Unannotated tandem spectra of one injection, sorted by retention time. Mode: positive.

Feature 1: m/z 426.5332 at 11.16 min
| mz | relative abundance |
| :--- | :--- |
| 103.091 | 21 |
| 123.138 | 22 |
| 126.123 | 26 |
| 134.076 | 22 |
| 139.134 | 22 |
| 162.069 | 22 |
| 163.037 | 28 |
| 173.853 | 21 |
| 189.043 | 22 |
| 198.252 | 100 |
| 202.250 | 75 |
| 203.251 | 23 |
| 212.271 | 25 |
| 226.285 | 70 |
| 230.279 | 49 |
| 233.169 | 21 |
| 234.163 | 22 |
| 240.302 | 22 |
| 255.321 | 63 |
| 258.319 | 58 |
| 312.364 | 27 |
| 424.516 | 55 |

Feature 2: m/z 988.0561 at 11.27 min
| mz | relative abundance |
| :--- | :--- |
| 494.531 | 100 |
| 495.536 | 39 |
| 496.533 | 18 |
| 497.568 | 3 |
| 510.566 | 5 |

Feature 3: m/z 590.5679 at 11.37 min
| mz | relative abundance |
| :--- | :--- |
| 137.034 | 11 |
| 152.149 | 12 |
| 165.092 | 13 |
| 237.117 | 11 |
| 284.297 | 11 |
| 288.721 | 14 |
| 295.212 | 11 |
| 319.220 | 10 |
| 321.290 | 11 |
| 442.237 | 9 |
| 499.408 | 9 |
| 510.561 | 11 |
| 526.525 | 9 |
| 532.540 | 11 |
| 553.481 | 10 |
| 560.494 | 10 |
| 572.587 | 9 |
| 587.531 | 10 |
| 588.422 | 12 |
| 588.509 | 9 |
| 588.561 | 14 |
| 590.566 | 100 |

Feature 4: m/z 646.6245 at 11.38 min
| mz | relative abundance |
| :--- | :--- |
| 152.109 | 5 |
| 158.186 | 5 |
| 211.209 | 9 |
| 252.267 | 13 |
| 257.300 | 5 |
| 262.208 | 5 |
| 264.269 | 100 |
| 265.273 | 5 |
| 280.256 | 5 |
| 282.280 | 15 |
| 292.296 | 5 |
| 292.357 | 5 |
| 403.346 | 5 |
| 423.222 | 5 |
| 510.555 | 5 |
| 510.581 | 5 |
| 582.608 | 6 |
| 632.637 | 7 |
| 643.640 | 7 |
| 644.582 | 5 |
| 644.631 | 10 |
| 646.634 | 18 |

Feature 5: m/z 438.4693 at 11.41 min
| mz | relative abundance |
| :--- | :--- |
| 109.101 | 4 |
| 112.090 | 4 |
| 155.141 | 5 |
| 177.050 | 5 |
| 177.087 | 4 |
| 180.228 | 4 |
| 186.185 | 8 |
| 200.207 | 9 |
| 207.145 | 5 |
| 211.083 | 4 |
| 214.224 | 9 |
| 228.232 | 9 |
| 230.247 | 4 |
| 242.248 | 8 |
| 249.165 | 4 |
| 256.259 | 4 |
| 268.308 | 5 |
| 270.277 | 5 |
| 298.305 | 4 |
| 340.364 | 5 |
| 389.280 | 4 |
| 438.471 | 100 |

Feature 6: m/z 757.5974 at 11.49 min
| mz | relative abundance |
| :--- | :--- |
| 109.073 | 15 |
| 123.121 | 13 |
| 124.084 | 13 |
| 166.101 | 14 |
| 183.098 | 20 |
| 184.074 | 100 |
| 185.075 | 16 |
| 216.929 | 15 |
| 289.291 | 13 |
| 455.378 | 13 |
| 480.552 | 26 |
| 481.546 | 13 |
| 494.572 | 13 |
| 508.538 | 13 |
| 518.340 | 13 |
| 538.610 | 14 |
| 577.384 | 17 |
| 616.557 | 18 |
| 627.523 | 17 |
| 686.621 | 22 |
| 755.615 | 13 |
| 757.600 | 24 |

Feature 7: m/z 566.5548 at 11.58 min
| mz | relative abundance |
| :--- | :--- |
| 110.101 | 15 |
| 121.061 | 15 |
| 122.082 | 18 |
| 157.177 | 14 |
| 162.056 | 15 |
| 178.098 | 17 |
| 240.233 | 17 |
| 240.271 | 15 |
| 264.268 | 71 |
| 270.285 | 15 |
| 280.301 | 14 |
| 282.281 | 45 |
| 283.266 | 26 |
| 284.292 | 23 |
| 286.311 | 15 |
| 311.292 | 36 |
| 312.292 | 15 |
| 319.264 | 15 |
| 475.498 | 14 |
| 550.508 | 21 |
| 564.516 | 100 |
| 564.602 | 36 |

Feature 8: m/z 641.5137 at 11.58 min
| mz | relative abundance |
| :--- | :--- |
| 126.139 | 18 |
| 135.120 | 18 |
| 141.091 | 20 |
| 149.853 | 17 |
| 158.125 | 18 |
| 252.268 | 24 |
| 253.270 | 21 |
| 254.285 | 18 |
| 264.266 | 76 |
| 265.276 | 30 |
| 266.274 | 19 |
| 284.286 | 23 |
| 287.327 | 19 |
| 300.292 | 27 |
| 320.341 | 23 |
| 338.282 | 19 |
| 360.290 | 18 |
| 510.555 | 29 |
| 574.521 | 23 |
| 575.520 | 35 |
| 639.559 | 24 |
| 641.514 | 100 |

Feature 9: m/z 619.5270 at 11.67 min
| mz | relative abundance |
| :--- | :--- |
| 101.057 | 14 |
| 109.098 | 13 |
| 125.099 | 15 |
| 162.129 | 14 |
| 205.106 | 15 |
| 240.267 | 15 |
| 264.270 | 13 |
| 268.301 | 13 |
| 282.318 | 13 |
| 313.274 | 22 |
| 314.270 | 15 |
| 356.144 | 14 |
| 363.270 | 14 |
| 380.316 | 13 |
| 410.389 | 13 |
| 577.418 | 14 |
| 616.577 | 19 |
| 617.436 | 19 |
| 617.500 | 13 |
| 617.532 | 19 |
| 617.576 | 25 |
| 619.527 | 100 |

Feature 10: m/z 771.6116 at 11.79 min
| mz | relative abundance |
| :--- | :--- |
| 146.988 | 12 |
| 166.100 | 11 |
| 184.077 | 30 |
| 195.097 | 10 |
| 198.967 | 10 |
| 264.269 | 30 |
| 265.290 | 11 |
| 328.333 | 10 |
| 342.309 | 10 |
| 364.420 | 10 |
| 456.429 | 10 |
| 493.415 | 10 |
| 494.565 | 100 |
| 495.569 | 69 |
| 496.573 | 15 |
| 510.561 | 11 |
| 577.558 | 13 |
| 592.573 | 11 |
| 641.507 | 16 |
| 769.616 | 11 |
| 769.724 | 10 |
| 771.604 | 25 |

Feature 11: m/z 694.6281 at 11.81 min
| mz | relative abundance |
| :--- | :--- |
| 121.105 | 11 |
| 153.109 | 11 |
| 163.128 | 8 |
| 223.186 | 9 |
| 291.239 | 8 |
| 292.295 | 9 |
| 309.293 | 9 |
| 357.316 | 8 |
| 379.147 | 7 |
| 419.416 | 9 |
| 425.345 | 7 |
| 494.570 | 20 |
| 494.695 | 9 |
| 495.570 | 20 |
| 538.584 | 8 |
| 539.584 | 7 |
| 560.539 | 9 |
| 658.592 | 10 |
| 689.858 | 7 |
| 692.591 | 12 |
| 692.626 | 11 |
| 694.629 | 100 |

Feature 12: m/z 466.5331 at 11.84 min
| mz | relative abundance |
| :--- | :--- |
| 118.085 | 12 |
| 124.086 | 15 |
| 190.098 | 11 |
| 198.218 | 13 |
| 206.889 | 12 |
| 226.248 | 22 |
| 228.242 | 14 |
| 230.255 | 13 |
| 240.289 | 15 |
| 243.253 | 12 |
| 254.286 | 29 |
| 258.281 | 12 |
| 268.312 | 13 |
| 274.280 | 13 |
| 278.175 | 11 |
| 282.315 | 12 |
| 286.848 | 15 |
| 287.182 | 14 |
| 324.327 | 13 |
| 436.488 | 11 |
| 464.302 | 13 |
| 466.530 | 100 |

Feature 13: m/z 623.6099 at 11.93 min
| mz | relative abundance |
| :--- | :--- |
| 100.089 | 14 |
| 124.105 | 13 |
| 129.142 | 14 |
| 163.025 | 13 |
| 233.145 | 12 |
| 252.304 | 12 |
| 258.309 | 12 |
| 268.336 | 13 |
| 285.310 | 13 |
| 309.218 | 14 |
| 311.986 | 16 |
| 343.373 | 12 |
| 348.383 | 13 |
| 353.373 | 12 |
| 356.432 | 14 |
| 359.392 | 14 |
| 406.711 | 15 |
| 520.664 | 25 |
| 602.780 | 13 |
| 604.690 | 23 |
| 621.415 | 18 |
| 623.615 | 100 |

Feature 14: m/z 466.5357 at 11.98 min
| mz | relative abundance |
| :--- | :--- |
| 110.076 | 15 |
| 124.089 | 13 |
| 135.008 | 12 |
| 137.132 | 10 |
| 159.067 | 13 |
| 172.174 | 15 |
| 179.912 | 12 |
| 216.266 | 13 |
| 218.760 | 12 |
| 226.257 | 11 |
| 240.267 | 10 |
| 268.303 | 12 |
| 280.299 | 11 |
| 320.232 | 11 |
| 343.229 | 13 |
| 370.187 | 11 |
| 399.180 | 12 |
| 424.285 | 10 |
| 450.320 | 13 |
| 452.486 | 11 |
| 464.524 | 20 |
| 466.534 | 100 |

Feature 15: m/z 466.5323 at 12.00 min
| mz | relative abundance |
| :--- | :--- |
| 109.102 | 12 |
| 120.984 | 13 |
| 124.087 | 10 |
| 144.110 | 13 |
| 147.002 | 13 |
| 165.165 | 14 |
| 231.022 | 12 |
| 244.261 | 13 |
| 252.169 | 13 |
| 254.282 | 13 |
| 255.291 | 16 |
| 257.263 | 13 |
| 261.232 | 13 |
| 282.323 | 15 |
| 286.303 | 12 |
| 301.152 | 12 |
| 362.077 | 13 |
| 371.219 | 13 |
| 425.411 | 11 |
| 426.502 | 13 |
| 436.490 | 11 |
| 466.532 | 100 |

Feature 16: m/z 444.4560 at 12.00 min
| mz | relative abundance |
| :--- | :--- |
| 95.084 | 9 |
| 133.072 | 9 |
| 138.125 | 9 |
| 149.017 | 7 |
| 166.095 | 10 |
| 173.135 | 8 |
| 176.043 | 9 |
| 193.010 | 8 |
| 247.197 | 10 |
| 270.161 | 8 |
| 285.158 | 7 |
| 302.271 | 11 |
| 309.198 | 8 |
| 320.107 | 10 |
| 332.001 | 10 |
| 351.240 | 8 |
| 355.286 | 7 |
| 376.334 | 7 |
| 417.417 | 7 |
| 442.402 | 41 |
| 442.465 | 8 |
| 444.458 | 100 |

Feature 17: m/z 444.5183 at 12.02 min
| mz | relative abundance |
| :--- | :--- |
| 107.985 | 13 |
| 120.982 | 15 |
| 124.105 | 13 |
| 133.916 | 13 |
| 156.102 | 12 |
| 189.074 | 11 |
| 199.020 | 17 |
| 223.120 | 10 |
| 247.239 | 11 |
| 257.135 | 12 |
| 262.228 | 11 |
| 313.195 | 10 |
| 314.226 | 10 |
| 320.235 | 11 |
| 333.688 | 12 |
| 385.284 | 10 |
| 401.404 | 16 |
| 418.257 | 11 |
| 426.432 | 11 |
| 430.234 | 10 |
| 442.466 | 45 |
| 444.520 | 100 |

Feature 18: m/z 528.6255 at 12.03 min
| mz | relative abundance |
| :--- | :--- |
| 132.118 | 9 |
| 133.105 | 10 |
| 154.178 | 12 |
| 169.137 | 9 |
| 227.286 | 11 |
| 243.096 | 12 |
| 247.164 | 10 |
| 266.939 | 9 |
| 272.325 | 9 |
| 273.333 | 12 |
| 283.354 | 11 |
| 287.358 | 21 |
| 305.256 | 11 |
| 335.317 | 10 |
| 398.260 | 13 |
| 413.320 | 10 |
| 494.509 | 9 |
| 507.672 | 18 |
| 525.655 | 100 |
| 526.610 | 9 |
| 526.661 | 29 |
| 528.627 | 34 |

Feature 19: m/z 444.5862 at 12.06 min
| mz | relative abundance |
| :--- | :--- |
| 135.153 | 54 |
| 147.110 | 76 |
| 151.116 | 58 |
| 191.087 | 63 |
| 221.236 | 77 |
| 227.252 | 59 |
| 251.867 | 81 |
| 277.011 | 57 |
| 277.236 | 57 |
| 297.196 | 71 |
| 307.316 | 77 |
| 317.332 | 65 |
| 339.981 | 85 |
| 349.723 | 66 |
| 377.382 | 65 |
| 383.318 | 66 |
| 397.411 | 63 |
| 400.349 | 72 |
| 401.413 | 94 |
| 402.432 | 62 |
| 419.373 | 61 |
| 442.534 | 100 |

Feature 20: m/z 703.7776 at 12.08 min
| mz | relative abundance |
| :--- | :--- |
| 124.128 | 13 |
| 132.145 | 12 |
| 133.125 | 11 |
| 184.127 | 100 |
| 194.191 | 14 |
| 208.956 | 10 |
| 227.023 | 13 |
| 291.307 | 12 |
| 307.253 | 12 |
| 309.369 | 12 |
| 313.917 | 11 |
| 339.389 | 31 |
| 367.172 | 10 |
| 439.476 | 12 |
| 447.237 | 12 |
| 494.708 | 34 |
| 495.708 | 19 |
| 510.701 | 12 |
| 527.416 | 12 |
| 659.775 | 10 |
| 699.760 | 12 |
| 700.869 | 22 |

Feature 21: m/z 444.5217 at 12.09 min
| mz | relative abundance |
| :--- | :--- |
| 135.154 | 17 |
| 137.117 | 16 |
| 146.138 | 16 |
| 163.089 | 13 |
| 164.057 | 16 |
| 166.142 | 12 |
| 168.023 | 12 |
| 170.991 | 12 |
| 176.079 | 13 |
| 241.117 | 12 |
| 257.716 | 15 |
| 263.237 | 15 |
| 273.193 | 11 |
| 297.263 | 14 |
| 303.280 | 11 |
| 305.320 | 11 |
| 307.229 | 12 |
| 358.162 | 12 |
| 374.352 | 15 |
| 442.428 | 12 |
| 442.474 | 11 |
| 444.523 | 100 |

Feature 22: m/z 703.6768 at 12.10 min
| mz | relative abundance |
| :--- | :--- |
| 121.087 | 11 |
| 125.015 | 20 |
| 125.119 | 10 |
| 141.180 | 10 |
| 149.150 | 19 |
| 174.182 | 13 |
| 184.100 | 100 |
| 185.099 | 18 |
| 186.113 | 11 |
| 255.271 | 11 |
| 294.043 | 10 |
| 339.336 | 20 |
| 354.305 | 10 |
| 430.420 | 10 |
| 538.677 | 10 |
| 588.658 | 13 |
| 601.718 | 11 |
| 626.581 | 10 |
| 633.624 | 11 |
| 665.825 | 11 |
| 701.656 | 12 |
| 701.723 | 11 |

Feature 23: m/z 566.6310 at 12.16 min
| mz | relative abundance |
| :--- | :--- |
| 236.270 | 4 |
| 252.306 | 13 |
| 264.306 | 100 |
| 265.309 | 19 |
| 282.319 | 21 |
| 283.322 | 8 |
| 284.333 | 4 |

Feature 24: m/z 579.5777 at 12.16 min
| mz | relative abundance |
| :--- | :--- |
| 133.109 | 10 |
| 144.131 | 9 |
| 168.161 | 9 |
| 217.057 | 10 |
| 267.325 | 11 |
| 270.331 | 10 |
| 282.354 | 20 |
| 295.191 | 9 |
| 296.337 | 10 |
| 298.355 | 15 |
| 310.225 | 12 |
| 312.375 | 9 |
| 349.318 | 9 |
| 386.759 | 10 |
| 414.909 | 10 |
| 520.656 | 32 |
| 521.659 | 19 |
| 521.746 | 9 |
| 535.526 | 9 |
| 577.634 | 17 |
| 577.712 | 9 |
| 579.576 | 100 |

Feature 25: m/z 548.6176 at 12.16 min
| mz | relative abundance |
| :--- | :--- |
| 96.096 | 14 |
| 111.137 | 15 |
| 115.091 | 15 |
| 135.137 | 15 |
| 151.074 | 14 |
| 166.123 | 18 |
| 236.286 | 14 |
| 252.304 | 20 |
| 253.311 | 16 |
| 264.305 | 100 |
| 265.311 | 21 |
| 266.319 | 15 |
| 282.323 | 40 |
| 283.320 | 19 |
| 284.334 | 17 |
| 296.370 | 17 |
| 389.466 | 15 |
| 532.622 | 27 |
| 533.612 | 23 |
| 534.634 | 17 |
| 545.627 | 18 |
| 546.655 | 14 |

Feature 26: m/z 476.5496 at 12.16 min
| mz | relative abundance |
| :--- | :--- |
| 92.992 | 12 |
| 94.080 | 12 |
| 109.112 | 13 |
| 123.130 | 13 |
| 124.107 | 17 |
| 130.113 | 14 |
| 133.059 | 11 |
| 135.022 | 11 |
| 213.045 | 12 |
| 224.133 | 14 |
| 237.135 | 11 |
| 281.187 | 12 |
| 291.263 | 12 |
| 293.190 | 11 |
| 319.306 | 11 |
| 328.284 | 12 |
| 343.273 | 14 |
| 429.380 | 11 |
| 453.040 | 11 |
| 474.387 | 12 |
| 474.443 | 12 |
| 476.547 | 100 |

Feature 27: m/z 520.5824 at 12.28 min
| mz | relative abundance |
| :--- | :--- |
| 120.987 | 14 |
| 128.123 | 17 |
| 130.072 | 18 |
| 252.286 | 22 |
| 254.290 | 14 |
| 264.270 | 22 |
| 265.251 | 14 |
| 270.318 | 22 |
| 278.150 | 17 |
| 282.279 | 17 |
| 286.314 | 16 |
| 296.330 | 20 |
| 307.178 | 18 |
| 315.202 | 14 |
| 322.306 | 17 |
| 364.207 | 16 |
| 391.792 | 15 |
| 404.384 | 17 |
| 430.948 | 14 |
| 506.557 | 16 |
| 506.618 | 19 |
| 520.580 | 100 |

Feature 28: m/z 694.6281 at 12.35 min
| mz | relative abundance |
| :--- | :--- |
| 153.163 | 9 |
| 161.136 | 9 |
| 187.147 | 7 |
| 229.276 | 8 |
| 243.281 | 7 |
| 274.883 | 9 |
| 282.315 | 8 |
| 291.245 | 8 |
| 293.162 | 7 |
| 339.958 | 7 |
| 353.254 | 8 |
| 385.228 | 9 |
| 410.421 | 8 |
| 494.556 | 8 |
| 511.552 | 9 |
| 538.594 | 12 |
| 539.605 | 8 |
| 541.617 | 7 |
| 591.333 | 9 |
| 691.670 | 10 |
| 692.449 | 7 |
| 694.623 | 100 |

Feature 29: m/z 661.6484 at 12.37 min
| mz | relative abundance |
| :--- | :--- |
| 117.092 | 28 |
| 123.119 | 35 |
| 235.135 | 29 |
| 263.232 | 28 |
| 264.297 | 34 |
| 282.152 | 44 |
| 287.169 | 28 |
| 292.302 | 27 |
| 308.305 | 34 |
| 311.278 | 35 |
| 320.940 | 33 |
| 345.047 | 30 |
| 356.329 | 27 |
| 374.260 | 28 |
| 377.011 | 38 |
| 466.535 | 34 |
| 495.435 | 26 |
| 570.566 | 27 |
| 573.585 | 30 |
| 628.632 | 30 |
| 658.632 | 58 |
| 661.649 | 100 |

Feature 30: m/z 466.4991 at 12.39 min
| mz | relative abundance |
| :--- | :--- |
| 113.134 | 5 |
| 163.070 | 4 |
| 189.159 | 5 |
| 195.111 | 5 |
| 200.202 | 5 |
| 237.107 | 5 |
| 242.254 | 8 |
| 244.263 | 7 |
| 260.176 | 5 |
| 268.309 | 6 |
| 272.289 | 5 |
| 296.336 | 5 |
| 330.312 | 5 |
| 347.217 | 6 |
| 351.240 | 7 |
| 387.988 | 4 |
| 390.899 | 4 |
| 410.433 | 5 |
| 425.448 | 5 |
| 464.445 | 5 |
| 464.540 | 5 |
| 466.497 | 100 |

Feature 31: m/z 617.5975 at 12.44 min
| mz | relative abundance |
| :--- | :--- |
| 121.080 | 8 |
| 131.092 | 10 |
| 135.022 | 7 |
| 161.106 | 7 |
| 181.996 | 8 |
| 185.161 | 9 |
| 218.991 | 6 |
| 235.170 | 8 |
| 250.009 | 8 |
| 264.311 | 9 |
| 286.199 | 7 |
| 297.275 | 7 |
| 319.270 | 7 |
| 391.378 | 7 |
| 431.437 | 7 |
| 434.742 | 8 |
| 496.601 | 7 |
| 522.641 | 6 |
| 572.622 | 7 |
| 614.440 | 7 |
| 615.742 | 7 |
| 617.597 | 100 |

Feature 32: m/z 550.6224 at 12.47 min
| mz | relative abundance |
| :--- | :--- |
| 134.110 | 14 |
| 155.062 | 12 |
| 165.166 | 15 |
| 254.278 | 18 |
| 255.285 | 13 |
| 259.131 | 12 |
| 265.136 | 13 |
| 268.305 | 26 |
| 282.316 | 48 |
| 283.317 | 19 |
| 292.269 | 11 |
| 297.056 | 12 |
| 298.316 | 13 |
| 391.081 | 11 |
| 508.542 | 15 |
| 511.565 | 12 |
| 532.545 | 27 |
| 533.541 | 17 |
| 535.553 | 18 |
| 548.487 | 11 |
| 548.585 | 11 |
| 550.620 | 100 |

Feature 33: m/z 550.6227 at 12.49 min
| mz | relative abundance |
| :--- | :--- |
| 119.083 | 12 |
| 123.112 | 11 |
| 254.284 | 15 |
| 255.285 | 11 |
| 264.276 | 20 |
| 268.302 | 29 |
| 269.309 | 12 |
| 270.320 | 11 |
| 271.279 | 14 |
| 282.319 | 34 |
| 284.293 | 33 |
| 296.335 | 11 |
| 494.561 | 15 |
| 506.398 | 11 |
| 508.540 | 25 |
| 509.539 | 20 |
| 510.556 | 25 |
| 532.547 | 16 |
| 533.544 | 13 |
| 534.560 | 28 |
| 535.570 | 14 |
| 550.619 | 100 |

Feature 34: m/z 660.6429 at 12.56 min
| mz | relative abundance |
| :--- | :--- |
| 109.098 | 13 |
| 121.100 | 13 |
| 137.131 | 12 |
| 151.088 | 16 |
| 152.075 | 13 |
| 154.129 | 13 |
| 211.202 | 12 |
| 247.131 | 12 |
| 253.110 | 12 |
| 259.279 | 16 |
| 289.176 | 13 |
| 307.138 | 12 |
| 354.319 | 15 |
| 355.285 | 12 |
| 383.311 | 14 |
| 433.324 | 22 |
| 492.530 | 12 |
| 510.564 | 21 |
| 545.448 | 21 |
| 602.477 | 13 |
| 658.642 | 13 |
| 660.643 | 100 |

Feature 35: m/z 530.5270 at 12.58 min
| mz | relative abundance |
| :--- | :--- |
| 121.068 | 5 |
| 145.126 | 5 |
| 166.097 | 6 |
| 167.108 | 5 |
| 179.179 | 5 |
| 189.099 | 5 |
| 191.169 | 5 |
| 193.128 | 6 |
| 195.177 | 5 |
| 210.827 | 5 |
| 242.284 | 5 |
| 247.159 | 5 |
| 254.282 | 5 |
| 259.164 | 6 |
| 282.208 | 5 |
| 344.334 | 6 |
| 367.148 | 6 |
| 379.178 | 5 |
| 485.397 | 7 |
| 528.468 | 6 |
| 528.548 | 22 |
| 530.527 | 100 |

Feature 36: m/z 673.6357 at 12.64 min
| mz | relative abundance |
| :--- | :--- |
| 103.041 | 5 |
| 109.849 | 5 |
| 124.087 | 20 |
| 126.115 | 5 |
| 163.102 | 7 |
| 164.092 | 6 |
| 164.949 | 6 |
| 165.107 | 11 |
| 166.097 | 100 |
| 167.104 | 5 |
| 168.019 | 5 |
| 168.071 | 5 |
| 197.221 | 5 |
| 208.104 | 7 |
| 209.166 | 6 |
| 240.268 | 5 |
| 285.283 | 8 |
| 417.260 | 5 |
| 508.542 | 8 |
| 620.653 | 6 |
| 633.595 | 5 |
| 671.659 | 5 |

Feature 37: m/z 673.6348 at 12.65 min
| mz | relative abundance |
| :--- | :--- |
| 110.062 | 6 |
| 110.105 | 6 |
| 111.113 | 6 |
| 124.087 | 16 |
| 125.069 | 6 |
| 125.108 | 6 |
| 139.082 | 6 |
| 163.096 | 7 |
| 163.124 | 11 |
| 164.086 | 6 |
| 164.115 | 7 |
| 165.110 | 10 |
| 166.097 | 100 |
| 166.130 | 11 |
| 167.094 | 20 |
| 168.168 | 5 |
| 256.171 | 6 |
| 256.222 | 5 |
| 278.275 | 6 |
| 613.556 | 5 |
| 658.629 | 6 |
| 671.624 | 7 |

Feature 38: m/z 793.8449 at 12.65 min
| mz | relative abundance |
| :--- | :--- |
| 128.127 | 8 |
| 157.082 | 8 |
| 184.070 | 8 |
| 192.005 | 8 |
| 213.753 | 8 |
| 219.098 | 7 |
| 286.182 | 41 |
| 287.238 | 7 |
| 288.192 | 16 |
| 290.166 | 11 |
| 290.276 | 8 |
| 291.151 | 8 |
| 374.248 | 9 |
| 482.533 | 9 |
| 506.149 | 8 |
| 508.545 | 100 |
| 509.550 | 44 |
| 510.554 | 19 |
| 709.383 | 32 |
| 710.385 | 20 |
| 711.377 | 30 |
| 712.381 | 8 |

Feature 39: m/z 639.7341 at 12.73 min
| mz | relative abundance |
| :--- | :--- |
| 125.153 | 55 |
| 129.111 | 47 |
| 130.086 | 42 |
| 130.175 | 100 |
| 131.107 | 47 |
| 132.124 | 59 |
| 134.094 | 52 |
| 137.089 | 45 |
| 161.108 | 45 |
| 255.117 | 45 |
| 256.315 | 49 |
| 265.301 | 45 |
| 286.354 | 45 |
| 311.345 | 55 |
| 319.278 | 42 |
| 382.459 | 49 |
| 457.380 | 52 |
| 463.355 | 49 |
| 482.659 | 52 |
| 507.228 | 46 |
| 521.697 | 51 |
| 636.706 | 48 |

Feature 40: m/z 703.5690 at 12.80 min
| mz | relative abundance |
| :--- | :--- |
| 104.103 | 26 |
| 125.005 | 13 |
| 150.886 | 17 |
| 184.074 | 100 |
| 186.078 | 13 |
| 192.115 | 12 |
| 200.160 | 13 |
| 259.270 | 12 |
| 279.267 | 12 |
| 291.269 | 13 |
| 303.236 | 13 |
| 336.329 | 12 |
| 339.286 | 14 |
| 362.270 | 12 |
| 403.308 | 12 |
| 508.542 | 24 |
| 597.906 | 14 |
| 599.493 | 12 |
| 643.530 | 18 |
| 644.530 | 16 |
| 700.656 | 31 |
| 701.664 | 22 |

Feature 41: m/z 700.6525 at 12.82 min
| mz | relative abundance |
| :--- | :--- |
| 134.053 | 14 |
| 164.125 | 12 |
| 167.095 | 15 |
| 175.132 | 12 |
| 184.075 | 100 |
| 188.119 | 18 |
| 190.103 | 13 |
| 194.088 | 15 |
| 263.148 | 12 |
| 291.232 | 13 |
| 299.324 | 13 |
| 307.164 | 13 |
| 332.328 | 12 |
| 417.215 | 12 |
| 484.540 | 13 |
| 578.508 | 16 |
| 643.522 | 17 |
| 685.543 | 14 |
| 698.577 | 23 |
| 698.613 | 29 |
| 698.659 | 22 |
| 700.647 | 31 |

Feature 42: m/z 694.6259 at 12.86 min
| mz | relative abundance |
| :--- | :--- |
| 104.107 | 10 |
| 129.101 | 11 |
| 133.097 | 11 |
| 135.928 | 10 |
| 183.123 | 9 |
| 187.123 | 10 |
| 218.921 | 10 |
| 238.143 | 11 |
| 264.269 | 22 |
| 284.309 | 10 |
| 292.264 | 12 |
| 298.135 | 14 |
| 344.330 | 10 |
| 397.239 | 12 |
| 400.383 | 10 |
| 409.330 | 10 |
| 422.235 | 11 |
| 538.581 | 11 |
| 539.605 | 10 |
| 654.609 | 10 |
| 690.594 | 10 |
| 694.626 | 100 |

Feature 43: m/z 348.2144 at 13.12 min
| mz | relative abundance |
| :--- | :--- |
| 107.085 | 4 |
| 124.087 | 4 |
| 125.074 | 3 |
| 134.062 | 4 |
| 148.088 | 19 |
| 149.070 | 5 |
| 149.090 | 6 |
| 165.110 | 6 |
| 190.096 | 4 |
| 190.120 | 3 |
| 196.992 | 5 |
| 206.144 | 10 |
| 207.122 | 4 |
| 219.776 | 4 |
| 224.117 | 4 |
| 230.108 | 8 |
| 230.139 | 100 |
| 230.188 | 5 |
| 231.139 | 18 |
| 232.141 | 4 |
| 248.155 | 4 |
| 295.064 | 4 |

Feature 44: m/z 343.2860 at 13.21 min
| mz | relative abundance |
| :--- | :--- |
| 108.077 | 13 |
| 109.102 | 18 |
| 124.997 | 22 |
| 178.074 | 11 |
| 184.074 | 30 |
| 185.073 | 11 |
| 205.160 | 11 |
| 220.129 | 10 |
| 223.127 | 11 |
| 227.027 | 15 |
| 239.196 | 11 |
| 240.141 | 11 |
| 240.234 | 100 |
| 253.256 | 13 |
| 264.270 | 20 |
| 264.306 | 10 |
| 265.274 | 12 |
| 285.158 | 13 |
| 291.150 | 12 |
| 295.129 | 12 |
| 303.191 | 12 |
| 325.302 | 11 |

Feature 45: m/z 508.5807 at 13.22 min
| mz | relative abundance |
| :--- | :--- |
| 140.075 | 10 |
| 162.061 | 8 |
| 170.904 | 8 |
| 184.074 | 9 |
| 187.947 | 9 |
| 253.873 | 8 |
| 254.285 | 12 |
| 256.289 | 8 |
| 259.997 | 11 |
| 281.087 | 10 |
| 282.311 | 10 |
| 295.026 | 8 |
| 315.225 | 9 |
| 361.971 | 8 |
| 372.166 | 8 |
| 376.354 | 8 |
| 399.250 | 9 |
| 423.960 | 9 |
| 492.546 | 9 |
| 493.718 | 8 |
| 506.319 | 8 |
| 508.580 | 100 |

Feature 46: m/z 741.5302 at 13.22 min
| mz | relative abundance |
| :--- | :--- |
| 140.146 | 13 |
| 146.977 | 12 |
| 162.954 | 23 |
| 164.008 | 21 |
| 184.074 | 100 |
| 185.078 | 12 |
| 247.065 | 12 |
| 261.126 | 12 |
| 297.281 | 12 |
| 369.169 | 14 |
| 559.464 | 17 |
| 597.490 | 12 |
| 599.491 | 15 |
| 601.516 | 29 |
| 602.523 | 16 |
| 603.522 | 19 |
| 666.479 | 15 |
| 682.455 | 13 |
| 683.481 | 14 |
| 684.455 | 15 |
| 725.562 | 12 |
| 741.532 | 12 |

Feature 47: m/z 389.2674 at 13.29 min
| mz | relative abundance |
| :--- | :--- |
| 97.106 | 16 |
| 149.025 | 23 |
| 162.947 | 21 |
| 180.965 | 13 |
| 184.074 | 23 |
| 198.966 | 19 |
| 208.129 | 13 |
| 231.104 | 14 |
| 235.131 | 14 |
| 240.030 | 48 |
| 242.813 | 13 |
| 261.156 | 24 |
| 262.152 | 30 |
| 264.267 | 22 |
| 265.269 | 14 |
| 362.262 | 62 |
| 362.766 | 23 |
| 363.247 | 15 |
| 371.264 | 100 |
| 371.423 | 22 |
| 371.767 | 26 |
| 380.267 | 44 |

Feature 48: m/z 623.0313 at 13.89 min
| mz | relative abundance |
| :--- | :--- |
| 148.964 | 9 |
| 206.011 | 8 |
| 248.906 | 7 |
| 263.054 | 8 |
| 292.937 | 10 |
| 331.951 | 8 |
| 354.943 | 8 |
| 370.860 | 8 |
| 403.999 | 9 |
| 421.929 | 8 |
| 455.994 | 13 |
| 466.985 | 8 |
| 475.983 | 15 |
| 477.994 | 26 |
| 480.039 | 9 |
| 540.009 | 47 |
| 549.599 | 8 |
| 592.940 | 9 |
| 594.741 | 8 |
| 602.025 | 15 |
| 614.157 | 8 |
| 623.034 | 100 |

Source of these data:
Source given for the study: Pseudomonas aeruginosa group
Instrument: maXis
Study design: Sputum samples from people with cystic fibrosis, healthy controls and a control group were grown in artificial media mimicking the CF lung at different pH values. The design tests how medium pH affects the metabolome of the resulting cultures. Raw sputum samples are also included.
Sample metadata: health: cystic fibrosis; setting: pH 5.5; material: sputum culture in artificial CF medium
Project: WinCF pH Experiments
Repository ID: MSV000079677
